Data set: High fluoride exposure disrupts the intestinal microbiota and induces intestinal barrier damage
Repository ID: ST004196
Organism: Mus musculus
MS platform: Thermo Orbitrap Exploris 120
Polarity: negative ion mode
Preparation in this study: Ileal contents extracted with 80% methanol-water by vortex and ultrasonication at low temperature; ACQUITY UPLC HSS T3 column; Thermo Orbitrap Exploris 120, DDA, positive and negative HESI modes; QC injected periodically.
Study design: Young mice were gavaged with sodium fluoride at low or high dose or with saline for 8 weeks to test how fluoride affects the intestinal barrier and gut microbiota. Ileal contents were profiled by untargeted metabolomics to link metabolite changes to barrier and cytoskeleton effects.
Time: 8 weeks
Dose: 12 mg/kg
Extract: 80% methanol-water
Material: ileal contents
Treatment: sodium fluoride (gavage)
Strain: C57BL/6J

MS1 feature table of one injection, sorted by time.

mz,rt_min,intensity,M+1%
290.119,4.71,5.8e5,-
953.613,4.71,4.4e5,-
754.874,4.71,4.0e5,-
427.142,4.71,3.9e5,-
841.458,4.72,1.3e6,46
88.384,4.72,7.6e5,-
328.220,4.72,7.1e5,-
831.427,4.72,5.2e5,-
379.254,4.72,3.7e5,-
694.846,4.72,1.8e6,55
459.215,4.72,1.7e6,25
936.527,4.72,7.7e5,53
397.168,4.72,4.7e5,-
467.761,4.72,3.9e5,-
377.257,4.73,1.0e6,-
318.142,4.73,5.2e5,-
471.258,4.73,4.8e5,-
914.390,4.73,3.9e5,45
635.343,4.73,3.5e5,-
619.304,4.73,9.2e5,37
505.316,4.73,4.1e5,-
325.201,4.73,3.9e5,-
374.200,4.73,3.8e5,-
234.819,4.74,1.0e6,-
535.255,4.74,5.9e5,-
567.278,4.74,5.4e5,-
236.817,4.74,3.9e5,-
646.218,4.75,1.1e6,34
476.246,4.75,9.2e5,38
355.248,4.75,4.7e5,-
197.807,4.75,2.5e6,-
195.810,4.75,2.4e6,-
377.232,4.75,1.7e6,24
933.468,4.75,1.2e6,53
199.805,4.75,1.1e6,-
493.243,4.75,6.1e5,-
365.209,4.75,5.1e5,-
540.335,4.75,4.5e5,-
543.299,4.75,1.1e6,-
637.394,4.75,7.1e5,50
302.598,4.75,7.1e5,-
461.289,4.75,4.5e5,-
289.616,4.76,1.1e6,-
955.488,4.76,7.0e5,53
277.770,4.76,6.9e5,-
474.252,4.76,6.2e5,-
349.214,4.76,4.6e5,-
296.638,4.76,4.3e5,-
376.233,4.76,3.6e5,-
453.738,4.76,4.1e5,63
645.327,4.77,1.3e6,43
317.133,4.77,8.1e5,-
317.640,4.77,1.6e6,-
501.321,4.77,1.2e6,-
679.841,4.77,9.7e5,70
599.342,4.77,4.8e5,50
486.343,4.78,2.5e6,25
297.243,4.78,6.9e5,-
883.376,4.78,6.0e5,61
394.168,4.78,7.1e5,28
563.230,4.78,5.6e5,40
653.389,4.78,4.5e5,45
384.275,4.78,4.2e5,-
85.050,4.78,3.8e5,-
372.184,4.79,1.4e6,19
476.300,4.79,1.2e6,42
392.182,4.79,6.1e5,-
305.626,4.79,5.2e5,-
572.289,4.79,1.8e6,32
543.262,4.79,8.2e5,-
351.217,4.79,4.6e5,-
117.928,4.80,2.4e6,-
413.217,4.80,1.5e6,22
251.092,4.80,4.4e5,-
609.326,4.80,4.1e5,-
766.867,4.80,1.9e6,74
975.470,4.80,1.2e6,49
639.410,4.80,4.7e5,-
633.327,4.80,4.4e5,-
758.870,4.80,4.3e5,94
439.178,4.80,4.1e5,-
770.341,4.80,3.9e5,33
589.337,4.81,1.8e6,31
511.253,4.81,7.2e5,-
345.191,4.81,4.4e5,-
309.206,4.81,3.6e5,-
285.207,4.82,5.6e5,-
115.920,4.82,2.3e6,-
243.160,4.82,1.6e6,16
611.379,4.82,4.4e5,31
830.890,4.83,4.9e5,130
655.404,4.83,4.5e5,46
377.199,4.83,4.3e5,-
305.124,4.83,1.6e6,-
515.303,4.83,1.1e6,41
221.085,4.83,6.8e5,-
396.184,4.83,5.6e5,42
523.256,4.84,6.0e5,36
498.250,4.84,3.6e5,-
547.327,4.84,2.7e6,32
478.262,4.84,1.8e6,36
547.781,4.84,9.4e5,55
601.246,4.84,7.3e5,56
193.087,4.84,6.7e5,-
616.223,4.84,4.2e5,-
731.273,4.84,4.1e5,50
659.342,4.85,2.8e6,41
117.928,4.85,2.6e6,-
482.723,4.85,1.3e6,60
407.184,4.85,1.1e6,22
743.421,4.85,9.0e5,42
489.142,4.85,5.9e5,-
552.331,4.85,3.7e5,-
801.426,4.85,1.0e6,46
434.202,4.85,9.6e5,25
439.195,4.85,3.7e5,-
669.383,4.85,3.6e5,30
607.347,4.86,1.1e6,38
472.237,4.86,5.9e5,30
376.296,4.86,5.3e5,26
593.368,4.86,1.8e6,41
237.113,4.86,7.5e5,-
895.504,4.86,3.6e5,49
535.254,4.87,9.2e5,26
637.357,4.87,3.5e5,-
255.160,4.87,1.9e6,24
635.343,4.87,8.9e5,42
377.232,4.87,7.8e5,31
621.291,4.87,3.8e5,-
451.269,4.88,1.3e6,28
214.859,4.88,5.9e5,-
343.248,4.88,4.8e5,20
357.191,4.88,3.5e5,-
117.928,4.89,2.6e6,-
519.259,4.89,6.4e5,39
311.186,4.90,1.7e6,21
399.184,4.90,7.5e5,23
499.752,4.90,4.2e5,-
471.241,4.90,4.1e5,-
116.932,4.90,3.6e5,-
353.232,4.90,1.3e6,19
461.290,4.90,1.1e6,33
492.762,4.90,8.2e5,47
471.259,4.90,3.9e5,-
906.575,4.90,3.9e5,72
239.059,4.90,2.3e6,-
475.267,4.90,9.4e5,37
555.210,4.90,8.6e5,29
500.760,4.91,3.2e6,65
115.920,4.91,2.4e6,-
909.483,4.91,2.4e6,58
507.205,4.91,8.5e5,40
621.363,4.91,6.6e5,56
470.275,4.91,5.1e5,27
267.160,4.91,5.1e5,-
223.028,4.91,4.5e5,-
704.903,4.91,4.1e5,56
851.543,4.91,3.9e5,-
751.862,4.91,4.6e5,89
607.129,4.91,4.4e5,50
536.303,4.91,4.3e5,54
873.607,4.91,4.2e5,57
793.436,4.92,2.4e6,51
565.247,4.92,5.1e5,40
945.460,4.92,4.9e5,67
721.429,4.92,4.8e5,-
448.306,4.92,7.8e5,33
511.327,4.92,7.6e5,37
279.614,4.93,6.1e5,-
495.295,4.93,5.8e5,29
253.144,4.93,4.7e5,-
418.226,4.93,4.0e5,31
433.317,4.94,2.0e6,30
503.258,4.94,5.4e5,25
301.147,4.94,3.5e5,-
645.327,4.94,8.7e5,45
177.092,4.94,6.5e5,-
347.207,4.95,1.3e6,17
623.343,4.95,8.3e5,37
423.184,4.95,6.6e5,-
457.317,4.96,1.5e6,31
375.195,4.96,3.8e5,-
649.195,4.96,6.3e5,53
603.316,4.96,4.0e5,39
115.920,4.97,2.4e6,-
437.290,4.97,7.9e5,34
327.217,4.97,3.1e6,21
117.928,4.97,2.7e6,-
483.272,4.97,2.4e6,-
316.778,4.97,8.1e5,-
625.196,4.97,5.8e5,45
647.342,4.98,4.3e5,39
596.361,4.98,6.4e5,35
594.372,4.98,6.3e5,-
632.300,4.98,5.9e5,45
395.206,4.98,4.7e5,-
921.484,4.99,1.1e6,52
763.426,4.99,9.5e5,50
409.318,4.99,8.9e5,25
625.358,4.99,1.8e6,33
